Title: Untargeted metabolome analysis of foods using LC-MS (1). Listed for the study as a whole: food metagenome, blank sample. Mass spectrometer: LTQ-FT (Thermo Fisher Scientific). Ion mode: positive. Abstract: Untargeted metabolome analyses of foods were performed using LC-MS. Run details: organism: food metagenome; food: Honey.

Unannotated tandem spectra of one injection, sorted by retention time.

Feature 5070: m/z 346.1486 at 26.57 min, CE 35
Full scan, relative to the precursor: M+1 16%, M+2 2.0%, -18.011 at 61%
# m/z  intensité
328.1556  53
327.1309  24
263.1544  40
262.1731  134
166.0681  999
120.0651  88

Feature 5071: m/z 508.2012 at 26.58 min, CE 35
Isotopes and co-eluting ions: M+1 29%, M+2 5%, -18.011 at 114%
# m/z  intensité
490.1730  101
489.5641  46
345.8980  43
343.1828  52
328.0755  53
165.9932  999

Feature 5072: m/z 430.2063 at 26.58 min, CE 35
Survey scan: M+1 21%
# m/z  intensité
412.2940  29
166.0449  999

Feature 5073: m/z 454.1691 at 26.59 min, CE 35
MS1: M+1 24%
# m/z  intensité
436.1190  75
352.4052  24
327.7826  40
288.8588  137
271.0133  146
270.2198  27
253.0276  23
166.0156  999

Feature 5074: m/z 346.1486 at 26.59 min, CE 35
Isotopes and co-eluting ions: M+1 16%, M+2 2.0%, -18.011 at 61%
# m/z  intensité
329.2660  193
300.9728  39
283.2040  21
263.0937  121
256.9254  53
167.0890  999
166.0333  472
121.0640  54
119.9336  84

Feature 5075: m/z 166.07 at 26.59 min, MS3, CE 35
# m/z  intensité
149.0122  69
119.9977  999

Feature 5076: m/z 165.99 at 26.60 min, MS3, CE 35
# m/z  intensité
148.8878  68
147.8921  31
119.9694  999

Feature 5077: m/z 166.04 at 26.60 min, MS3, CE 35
# m/z  intensité
149.0410  84
119.9386  999

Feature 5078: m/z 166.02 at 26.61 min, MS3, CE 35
# m/z  intensité
149.0097  91
119.9630  999

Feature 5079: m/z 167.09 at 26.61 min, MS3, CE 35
# m/z  intensité
121.0468  999
120.0086  163

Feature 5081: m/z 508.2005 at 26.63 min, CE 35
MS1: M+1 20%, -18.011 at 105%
# m/z  intensité
490.1083  133
489.2585  29
345.9401  25
328.0264  35
166.0771  999

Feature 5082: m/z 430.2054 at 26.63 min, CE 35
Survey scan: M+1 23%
# m/z  intensité
165.9945  999

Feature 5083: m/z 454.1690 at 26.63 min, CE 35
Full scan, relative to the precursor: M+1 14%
# m/z  intensité
436.3408  23
408.3701  38
328.1259  41
270.7252  137
165.9896  999
148.8837  30

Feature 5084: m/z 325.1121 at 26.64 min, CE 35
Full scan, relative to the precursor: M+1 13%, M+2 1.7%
# m/z  intensité
308.0052  876
289.9864  999
289.2599  198
280.1544  125
272.0709  372
270.1895  370
269.1452  980
268.1684  322
254.0711  100
164.0331  87

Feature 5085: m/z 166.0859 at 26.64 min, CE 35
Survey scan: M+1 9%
# m/z  intensité
149.9145  65
149.1007  25
120.9671  999
120.0781  176

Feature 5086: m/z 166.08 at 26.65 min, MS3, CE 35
# m/z  intensité
148.8508  98
120.0406  999

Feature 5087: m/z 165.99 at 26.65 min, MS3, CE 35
# m/z  intensité
148.9185  86
119.9232  999

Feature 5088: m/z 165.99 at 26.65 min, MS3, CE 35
# m/z  intensité
148.9971  37
120.0312  999

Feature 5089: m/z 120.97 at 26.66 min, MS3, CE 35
# m/z  intensité
104.0449  999
103.1289  153
93.9615  660
93.1205  231
91.9696  82

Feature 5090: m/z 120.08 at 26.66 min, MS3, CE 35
# m/z  intensité
103.1327  999
92.6717  743

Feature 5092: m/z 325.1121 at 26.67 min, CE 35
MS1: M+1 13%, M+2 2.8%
# m/z  intensité
306.9315  178
288.8612  999
288.2157  118
270.9565  238
269.1924  84
268.1707  160
258.9597  147
258.0970  40
252.9780  82
144.8967  69

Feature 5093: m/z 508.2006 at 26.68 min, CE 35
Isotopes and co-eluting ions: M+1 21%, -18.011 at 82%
# m/z  intensité
490.2624  122
489.4827  65
346.0394  31
342.8317  26
327.9628  35
166.0488  999

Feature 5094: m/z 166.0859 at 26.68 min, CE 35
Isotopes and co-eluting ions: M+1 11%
# m/z  intensité
149.9465  85
148.8213  21
120.9767  999
119.9817  126

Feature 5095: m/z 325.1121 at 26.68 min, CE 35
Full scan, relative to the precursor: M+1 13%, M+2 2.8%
# m/z  intensité
308.1216  391
289.9984  999
289.2958  177
271.9221  272
269.2065  271
268.1432  99
259.9945  169
259.1136  102
253.9867  94
163.9530  83

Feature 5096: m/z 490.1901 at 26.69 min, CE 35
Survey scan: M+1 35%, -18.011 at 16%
# m/z  intensité
481.5387  70
473.1933  697
472.3149  329
455.3355  215
329.1971  152
328.1079  154
311.1734  222
310.1342  179
167.0956  569
166.0482  999

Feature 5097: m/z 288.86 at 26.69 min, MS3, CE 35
# m/z  intensité
271.0157  879
259.2398  208
252.7880  999
235.0607  264
222.7978  167
207.2436  340
194.7996  183
193.0567  275
180.9979  227
127.1410  183

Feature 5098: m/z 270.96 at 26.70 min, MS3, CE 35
# m/z  intensité
253.1460  841
241.1664  999
235.1846  124
193.1417  501
180.9767  397
179.0109  106
153.1138  125
145.0299  265
126.8764  379
96.9431  77

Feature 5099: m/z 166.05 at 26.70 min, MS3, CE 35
# m/z  intensité
149.0122  43
119.9353  999

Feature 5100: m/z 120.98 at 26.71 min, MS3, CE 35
# m/z  intensité
103.8911  947
93.9638  999
93.1909  82
92.0247  58

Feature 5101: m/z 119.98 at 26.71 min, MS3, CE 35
# m/z  intensité
105.0143  999
102.8839  518

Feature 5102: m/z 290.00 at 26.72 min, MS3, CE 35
# m/z  intensité
272.2600  999
254.0187  520
226.2542  278
224.1452  257
200.0692  200
181.8283  113
170.1338  227
162.9004  287
147.9554  224
126.7523  172

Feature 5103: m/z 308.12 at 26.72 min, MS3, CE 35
# m/z  intensité
290.0502  999
280.0670  852
272.1671  165
262.1726  947
244.1657  387
241.8805  143
218.0515  122
214.0901  150
146.0367  298
136.9108  133

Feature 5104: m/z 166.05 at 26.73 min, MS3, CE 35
# m/z  intensité
148.6676  52
120.0451  999

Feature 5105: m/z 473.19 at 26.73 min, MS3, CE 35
# m/z  intensité
455.2097  999
451.6897  31
437.3356  77
419.2431  111
407.5682  85
396.0318  122
310.4476  37
293.2736  95
219.1695  45
176.9953  36

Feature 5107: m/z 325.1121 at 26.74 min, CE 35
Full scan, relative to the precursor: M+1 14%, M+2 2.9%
# m/z  intensité
306.8942  99
288.8704  999
271.0067  210
269.1615  92
268.2218  89
258.8844  130
252.9516  45
246.9412  31
162.8397  108
144.9669  59

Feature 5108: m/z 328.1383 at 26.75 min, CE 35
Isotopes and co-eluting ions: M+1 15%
# m/z  intensité
310.1508  999
178.1168  32

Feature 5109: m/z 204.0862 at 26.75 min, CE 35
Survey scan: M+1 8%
# m/z  intensité
186.0274  430
167.9387  999
155.9718  214
150.0362  96
143.9985  107
138.0059  263
126.9703  39
126.0089  233
113.9789  594
95.9569  144

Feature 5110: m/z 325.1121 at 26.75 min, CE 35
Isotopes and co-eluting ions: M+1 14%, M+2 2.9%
# m/z  intensité
308.1625  322
289.9827  999
289.2020  252
272.0227  363
269.1827  302
268.2927  70
259.7770  193
253.8674  65
163.9422  154
162.9510  66

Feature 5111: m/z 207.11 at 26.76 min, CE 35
# m/z  intensité
192.0675  262
188.9247  888
171.1596  72
169.0388  324
164.9173  426
150.9887  999
139.0853  96
120.9053  237
109.0444  213
88.8984  221

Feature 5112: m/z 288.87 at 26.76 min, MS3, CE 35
# m/z  intensité
271.0509  999
260.9780  205
253.2076  489
243.1863  910
241.3975  194
229.0681  604
210.7165  205
207.2240  217
160.8283  300
127.1505  660

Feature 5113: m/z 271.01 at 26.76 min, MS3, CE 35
# m/z  intensité
253.1539  425
242.6110  282
241.1299  999
234.9842  592
225.1492  223
194.9981  431
192.9922  350
181.0442  373
144.8391  383
126.9239  618

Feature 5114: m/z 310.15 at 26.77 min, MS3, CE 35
# m/z  intensité
292.1754  999
282.0972  175
264.1450  201
178.0985  72
165.9757  134
132.0237  27
119.8995  33

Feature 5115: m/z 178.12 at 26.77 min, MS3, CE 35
# m/z  intensité
131.9500  999

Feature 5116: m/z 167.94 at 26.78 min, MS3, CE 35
# m/z  intensité
150.9398  67
149.9624  888
137.9463  540
126.7311  60
125.8582  899
124.1264  66
121.8487  227
109.9897  999
109.2002  74
108.2540  57

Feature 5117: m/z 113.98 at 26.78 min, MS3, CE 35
# m/z  intensité
95.9624  999

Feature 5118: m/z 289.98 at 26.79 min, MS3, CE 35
# m/z  intensité
271.9810  999
259.1531  130
254.0712  332
189.8989  324
185.9784  74

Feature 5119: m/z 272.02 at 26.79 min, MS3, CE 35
# m/z  intensité
254.0188  999
242.1967  512
240.9827  512
205.9840  251
198.2326  354
180.9760  679
143.2992  225
136.1924  177
129.6441  149
110.0044  177

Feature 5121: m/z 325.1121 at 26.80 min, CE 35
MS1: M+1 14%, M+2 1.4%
# m/z  intensité
307.0421  97
288.8246  999
270.9740  215
269.1667  67
268.2410  113
258.8142  138
252.8835  96
216.7847  37
162.8094  106
144.8446  91

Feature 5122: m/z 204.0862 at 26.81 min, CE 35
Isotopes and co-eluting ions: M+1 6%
# m/z  intensité
186.0032  472
167.9232  999
155.9376  193
149.9707  66
144.9336  38
143.9900  98
137.8924  239
126.0642  266
113.9991  584
95.9704  144

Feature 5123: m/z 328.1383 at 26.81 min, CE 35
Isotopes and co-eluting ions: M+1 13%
# m/z  intensité
310.1147  999
178.1259  28

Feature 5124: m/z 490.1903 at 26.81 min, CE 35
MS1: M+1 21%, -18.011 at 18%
# m/z  intensité
472.2919  675
454.3385  44
453.5362  52
406.2672  21
399.6910  33
328.1068  185
325.0196  33
310.1702  513
166.0844  999

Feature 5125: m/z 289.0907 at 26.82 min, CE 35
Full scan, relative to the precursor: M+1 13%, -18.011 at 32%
# m/z  intensité
279.9694  224
270.9792  999
253.0621  404
242.9961  114
241.0295  102
223.0084  167
208.1290  115
169.0028  103
144.8727  135
126.9942  405

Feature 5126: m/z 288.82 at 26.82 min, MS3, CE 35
# m/z  intensité
270.9715  823
261.2004  853
252.9769  999
240.8459  490
222.5065  652
211.0947  291
165.1107  841
153.1751  587
109.0562  435

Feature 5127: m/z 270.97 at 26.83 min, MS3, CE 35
# m/z  intensité
253.0777  999
241.1061  571
235.2041  406
222.8819  109
212.9753  155
173.4198  85
140.8751  94
127.0315  202
109.1671  125
96.8774  87

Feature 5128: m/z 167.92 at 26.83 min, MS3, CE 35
# m/z  intensité
149.9907  440
140.0333  43
138.0005  255
127.0128  118
126.0116  620
125.2952  40
124.1120  33
112.0130  36
109.8583  999
96.0320  20

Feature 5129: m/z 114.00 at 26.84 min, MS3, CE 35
# m/z  intensité
95.9289  999

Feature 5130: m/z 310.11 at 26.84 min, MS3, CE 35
# m/z  intensité
292.1309  999
282.1448  169
264.0925  198
178.0486  79
166.0917  175
132.0052  29
120.0566  40

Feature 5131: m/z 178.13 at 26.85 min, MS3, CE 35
# m/z  intensité
132.0344  999

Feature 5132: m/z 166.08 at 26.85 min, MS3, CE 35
# m/z  intensité
149.0451  91
120.0461  999

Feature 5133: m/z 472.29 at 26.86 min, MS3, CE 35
# m/z  intensité
454.1307  312
444.7525  21
436.3291  173
406.3072  48
376.2947  23
310.2111  999
292.1882  188

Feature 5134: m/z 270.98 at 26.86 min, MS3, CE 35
# m/z  intensité
253.1927  999
241.0286  168
234.9383  116
224.9605  120
213.1761  151
211.0409  190
206.9382  183
199.2893  113
189.2847  138
140.9464  129

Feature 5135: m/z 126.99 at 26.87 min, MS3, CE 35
# m/z  intensité
108.7691  999
98.7888  301

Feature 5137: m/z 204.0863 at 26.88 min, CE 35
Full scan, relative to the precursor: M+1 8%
# m/z  intensité
186.0507  422
167.9502  999
155.9727  196
150.0228  68
145.0139  34
143.8949  112
138.0035  253
126.0159  253
113.9424  575
95.9409  149

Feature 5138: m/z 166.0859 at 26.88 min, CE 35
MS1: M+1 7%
# m/z  intensité
148.9883  76
119.9247  999

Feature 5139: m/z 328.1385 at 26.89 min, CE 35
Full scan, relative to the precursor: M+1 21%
# m/z  intensité
310.1356  999
178.0066  36

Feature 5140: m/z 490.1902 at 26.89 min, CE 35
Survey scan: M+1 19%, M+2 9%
# m/z  intensité
480.9352  39
472.3806  959
471.7643  375
454.4289  55
409.4706  58
406.1176  42
328.0973  420
310.1099  910
249.2238  28
165.9666  999

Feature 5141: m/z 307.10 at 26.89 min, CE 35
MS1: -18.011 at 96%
# m/z  intensité
289.1407  999
270.8719  325
260.9785  400
243.1394  167
240.9435  174
217.1838  142
204.8958  170
199.1349  242
144.9657  534
126.8370  149

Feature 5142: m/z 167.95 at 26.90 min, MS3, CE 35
# m/z  intensité
150.0269  408
140.0242  120
137.9774  277
126.9256  148
126.0543  782
123.9922  39
109.8760  999
107.8337  25
98.0327  26
68.9274  25

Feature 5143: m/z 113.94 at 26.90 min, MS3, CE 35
# m/z  intensité
95.8241  999

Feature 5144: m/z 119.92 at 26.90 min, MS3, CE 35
# m/z  intensité
102.9625  626
93.0482  999

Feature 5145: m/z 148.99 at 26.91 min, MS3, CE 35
# m/z  intensité
130.9402  999

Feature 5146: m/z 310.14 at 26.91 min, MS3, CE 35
# m/z  intensité
292.1818  999
282.1780  217
264.1407  216
246.0613  24
178.0743  72
166.0482  218
119.9911  39

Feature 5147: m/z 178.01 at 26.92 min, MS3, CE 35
# m/z  intensité
132.0402  999
72.6739  39

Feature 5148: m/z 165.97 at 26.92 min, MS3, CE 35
# m/z  intensité
149.0386  73
120.0005  999

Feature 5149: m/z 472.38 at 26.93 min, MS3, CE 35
# m/z  intensité
463.3051  28
454.2216  378
436.2866  55
417.9508  27
406.1986  80
401.0558  20
310.2558  999
292.2743  137
264.1900  56

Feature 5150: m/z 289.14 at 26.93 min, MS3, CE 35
# m/z  intensité
261.4982  999
259.0010  171
242.8748  288
234.9768  984
207.2246  682
205.0580  393
176.0418  237
145.0526  339

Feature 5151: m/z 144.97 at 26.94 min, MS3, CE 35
# m/z  intensité
126.8445  999
98.9773  200

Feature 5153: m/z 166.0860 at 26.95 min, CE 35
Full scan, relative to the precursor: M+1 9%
# m/z  intensité
148.9036  72
119.9839  999

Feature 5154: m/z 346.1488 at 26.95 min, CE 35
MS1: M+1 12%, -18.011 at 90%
# m/z  intensité
328.1469  320
327.3133  102
301.3392  92
263.0594  439
262.1479  999
256.1422  89
219.8992  82
166.0209  837
119.9576  74
100.0150  86

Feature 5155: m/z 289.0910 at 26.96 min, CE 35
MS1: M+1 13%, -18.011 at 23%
# m/z  intensité
280.2043  181
271.0571  999
260.9476  104
252.9818  305
243.1230  77
240.9934  119
235.0584  66
222.9438  196
162.8616  66
126.9242  310

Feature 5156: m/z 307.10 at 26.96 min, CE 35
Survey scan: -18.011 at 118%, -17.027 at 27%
# m/z  intensité
288.9421  999
276.9203  55
271.1129  359
260.9708  142
241.0838  67
229.2887  86
216.7926  50
145.0226  379
126.9807  140
116.9161  49

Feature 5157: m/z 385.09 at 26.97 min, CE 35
# m/z  intensité
366.9547  999
348.9769  406
336.7998  77
325.0664  689
306.8899  79
295.0927  633
277.0144  465
264.9319  61
259.0121  103
252.1193  107

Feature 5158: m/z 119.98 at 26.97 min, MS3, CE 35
# m/z  intensité
102.9855  320
93.0331  999

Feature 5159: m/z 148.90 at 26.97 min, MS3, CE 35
# m/z  intensité
130.9301  999

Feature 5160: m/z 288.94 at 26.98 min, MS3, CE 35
# m/z  intensité
271.1278  999
261.2860  144
260.5454  417
253.0297  298
242.9168  99
240.9458  96
233.1364  193
228.9463  199
187.0379  223
126.9733  157

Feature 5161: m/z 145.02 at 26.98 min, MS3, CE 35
# m/z  intensité
127.0003  999
98.9994  107

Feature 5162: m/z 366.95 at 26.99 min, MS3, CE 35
# m/z  intensité
349.1816  999
348.1675  41
337.0786  46
331.1823  47
318.9712  149
307.0596  37
301.2276  47
283.2217  27
277.0674  107
259.1713  38

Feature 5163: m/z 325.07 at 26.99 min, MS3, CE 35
# m/z  intensité
307.0425  999
276.7230  23
265.0386  563
247.1428  38
234.7901  25
222.3732  43

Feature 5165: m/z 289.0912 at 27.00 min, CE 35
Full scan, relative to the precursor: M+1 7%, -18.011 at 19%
# m/z  intensité
280.0496  199
271.0151  999
253.0596  322
243.0327  92
223.0141  124
200.0154  76
199.0824  126
162.8019  81
144.9090  97
126.9471  309

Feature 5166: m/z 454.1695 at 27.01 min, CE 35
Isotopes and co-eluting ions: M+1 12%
# m/z  intensité
436.2340  201
340.2967  21
334.0085  30
327.9306  65
289.0199  204
270.9969  199
166.0230  999

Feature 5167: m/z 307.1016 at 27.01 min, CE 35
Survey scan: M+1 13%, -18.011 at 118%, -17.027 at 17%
# m/z  intensité
289.0479  999
279.0471  97
271.0273  289
260.9653  227
243.1919  114
240.9189  119
229.1981  109
162.9608  146
144.9256  265
126.8629  69

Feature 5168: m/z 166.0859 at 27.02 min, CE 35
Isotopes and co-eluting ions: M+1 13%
# m/z  intensité
148.9630  90
119.9490  999

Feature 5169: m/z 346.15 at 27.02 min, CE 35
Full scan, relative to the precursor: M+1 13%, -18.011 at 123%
# m/z  intensité
337.1241  93
328.1935  234
300.2045  58
287.9736  137
282.1589  66
263.2400  209
262.2271  378
256.2321  85
213.0692  133
166.0860  999

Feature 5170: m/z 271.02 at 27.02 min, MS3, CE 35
# m/z  intensité
253.1495  760
235.2534  720
229.0176  359
223.0703  471
215.1754  307
210.9417  416
163.0860  262
153.1081  505
143.1026  280
127.0057  999

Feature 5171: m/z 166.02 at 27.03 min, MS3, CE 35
# m/z  intensité
149.1113  42
119.9959  999

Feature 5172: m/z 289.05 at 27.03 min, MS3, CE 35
# m/z  intensité
271.1881  999
261.1515  270
252.9982  196
228.9834  77
227.2726  60
225.0634  75
191.0107  202
162.9228  168
142.6822  75
96.7291  161

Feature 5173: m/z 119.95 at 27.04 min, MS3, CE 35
# m/z  intensité
92.9461  999

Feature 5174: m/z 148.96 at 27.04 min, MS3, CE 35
# m/z  intensité
130.9344  999

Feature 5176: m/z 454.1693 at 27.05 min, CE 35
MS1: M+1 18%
# m/z  intensité
436.2613  146
418.4928  26
389.9827  32
328.0946  48
288.9598  225
280.1759  40
274.0789  26
271.0317  297
253.1907  27
166.1026  999

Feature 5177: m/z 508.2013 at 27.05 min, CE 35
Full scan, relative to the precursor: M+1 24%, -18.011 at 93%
# m/z  intensité
490.2480  874
424.3450  88
369.2147  52
346.2293  39
342.9453  60
336.7779  49
306.2259  37
294.9737  79
178.1129  71
166.1006  999

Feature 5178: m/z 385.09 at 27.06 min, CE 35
# m/z  intensité
367.1896  999
366.3969  214
349.0391  484
348.4109  78
325.1094  691
294.9485  898
284.2457  70
277.0038  424
259.0015  209
252.1736  176

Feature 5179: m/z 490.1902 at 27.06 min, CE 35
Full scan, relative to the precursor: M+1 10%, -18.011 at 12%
# m/z  intensité
480.6572  47
472.2104  999
463.0115  28
454.1945  51
328.2156  272
310.2318  557
292.0980  24
166.0819  175

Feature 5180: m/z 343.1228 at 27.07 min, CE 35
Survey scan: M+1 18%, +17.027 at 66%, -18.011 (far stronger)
# m/z  intensité
326.0131  344
324.9560  999
307.2927  207
289.8591  148
288.9685  98
271.2206  110
259.0084  165
240.8000  86
217.0578  64
181.0889  198

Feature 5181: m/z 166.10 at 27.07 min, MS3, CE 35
# m/z  intensité
148.9088  54
119.9398  999

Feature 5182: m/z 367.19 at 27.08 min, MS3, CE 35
# m/z  intensité
349.0602  999
337.0486  83
331.3583  142
324.0980  53
323.2159  83
318.7169  100
307.0065  175
301.0629  164
277.3918  46
222.2209  83

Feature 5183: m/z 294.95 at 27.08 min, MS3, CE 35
# m/z  intensité
277.1038  999
265.0364  289
241.0982  92
218.0757  28
214.1096  77
205.0565  112

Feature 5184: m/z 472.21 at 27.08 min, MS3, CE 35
# m/z  intensité
454.2000  230
442.6125  21
436.1083  91
426.2788  58
394.3760  24
340.3961  21
310.2364  999
292.3074  216
264.2587  39
178.0362  37

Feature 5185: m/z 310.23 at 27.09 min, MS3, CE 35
# m/z  intensité
292.3610  999
282.0774  787
264.0876  376
246.2705  40
244.2334  99
207.9139  32
177.8284  45
166.0075  438

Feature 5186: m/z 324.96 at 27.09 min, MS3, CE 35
# m/z  intensité
307.1449  999
297.0660  756
289.0258  391
279.1218  748
271.0336  124
265.2207  82
261.0876  126
252.6442  222
235.3519  108
233.2289  76

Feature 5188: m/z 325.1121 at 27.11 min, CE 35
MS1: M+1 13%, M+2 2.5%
# m/z  intensité
308.1210  180
290.9897  36
289.8282  999
272.0213  214
269.2850  194
268.3112  44
259.8509  118
254.0368  57
163.9413  55
162.8067  35

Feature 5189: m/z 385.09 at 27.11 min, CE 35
# m/z  intensité
366.9633  999
349.1035  289
336.9892  46
324.9958  577
306.9404  87
295.0203  684
284.2373  72
276.9922  283
259.0751  64
252.1496  167

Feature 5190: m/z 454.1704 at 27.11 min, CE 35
# m/z  intensité
442.2187  46
436.3008  209
435.1970  147
425.3210  77
334.1869  42
328.1576  72
289.0441  431
270.8987  434
253.0779  92
166.0487  999

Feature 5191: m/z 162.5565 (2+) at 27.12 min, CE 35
# m/z  intensité
144.9487  999
134.8858  143
126.9599  121
116.9616  685
114.8185  116
107.0378  39
97.0192  32
84.8945  36

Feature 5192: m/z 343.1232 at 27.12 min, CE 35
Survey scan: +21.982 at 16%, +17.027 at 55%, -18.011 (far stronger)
# m/z  intensité
326.0527  302
325.0594  999
307.0985  305
297.0973  175
290.0499  184
289.1123  397
270.9726  223
259.0442  294
253.1393  237
228.0809  123

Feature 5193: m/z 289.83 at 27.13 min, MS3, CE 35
# m/z  intensité
271.7885  615
254.0246  999
224.2263  545
204.0917  407
178.0305  385
174.2870  369
164.0739  292
153.0460  156
149.0972  417
110.0688  154

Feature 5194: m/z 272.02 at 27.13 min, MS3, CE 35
# m/z  intensité
254.0052  999
242.4651  274
228.3326  117
226.0166  223
224.1657  168
214.2610  102
211.9818  169
189.9299  225
181.8537  218
161.0189  159

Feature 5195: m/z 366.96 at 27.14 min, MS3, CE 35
# m/z  intensité
353.1551  24
349.0005  999
336.9309  94
330.8900  169
319.0357  78
307.0375  72
301.0474  63
277.0438  165
258.9876  23

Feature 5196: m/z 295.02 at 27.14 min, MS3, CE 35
# m/z  intensité
277.6472  32
277.0095  999
265.1549  214
258.9459  53
205.1241  29
